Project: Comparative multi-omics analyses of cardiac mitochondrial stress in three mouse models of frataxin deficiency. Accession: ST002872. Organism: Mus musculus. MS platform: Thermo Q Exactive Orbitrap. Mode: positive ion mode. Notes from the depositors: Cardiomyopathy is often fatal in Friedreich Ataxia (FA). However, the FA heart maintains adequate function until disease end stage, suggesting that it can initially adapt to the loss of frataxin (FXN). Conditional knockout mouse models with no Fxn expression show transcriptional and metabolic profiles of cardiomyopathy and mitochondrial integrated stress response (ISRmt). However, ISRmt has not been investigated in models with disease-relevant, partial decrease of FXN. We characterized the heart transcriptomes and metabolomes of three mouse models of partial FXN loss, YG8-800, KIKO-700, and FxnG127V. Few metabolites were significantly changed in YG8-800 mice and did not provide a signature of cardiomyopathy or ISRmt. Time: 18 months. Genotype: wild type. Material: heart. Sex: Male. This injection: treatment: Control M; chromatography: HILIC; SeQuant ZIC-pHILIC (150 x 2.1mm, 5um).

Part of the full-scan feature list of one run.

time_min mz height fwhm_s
6.71 379.994 4.4e4 20
6.71 200.122 4.1e4 9
6.71 364.016 3.7e4 23
6.71 229.173 3.7e4 12
6.71 83.063 3.6e4 9
6.71 217.068 3.3e4 5
6.71 308.109 3.1e4 5
6.71 151.050 2.9e4 33
6.71 141.102 2.8e4 10
6.71 202.108 2.8e4 9
6.71 229.133 2.6e4 8
6.73 194.102 1.7e5 12
6.73 293.054 1.3e5 13
6.73 244.111 1.2e5 12
6.73 141.066 1.1e5 18
6.73 334.081 8.0e4 11
6.73 256.097 7.5e4 9
6.73 103.087 6.9e4 41
6.73 277.077 6.8e4 9
6.73 204.995 4.1e4 32
6.73 176.071 2.7e4 20
6.73 371.014 2.6e4 9
6.75 146.165 2.7e5 28
6.75 328.223 1.4e5 14
6.75 166.092 9.1e4 9
6.75 268.998 5.9e4 10
6.75 284.147 5.0e4 8
6.75 170.081 4.0e4 15
6.75 112.076 3.9e4 33
6.75 243.160 3.7e4 15
6.75 183.025 3.5e4 30
6.75 179.054 3.3e4 26
6.75 242.152 3.3e4 13
6.75 263.136 3.2e4 14
6.75 197.961 2.9e4 19
6.75 136.039 2.7e4 41
6.75 179.082 2.6e4 35
6.75 106.046 2.6e4 6
6.77 118.065 2.5e5 13
6.77 144.081 2.1e5 14
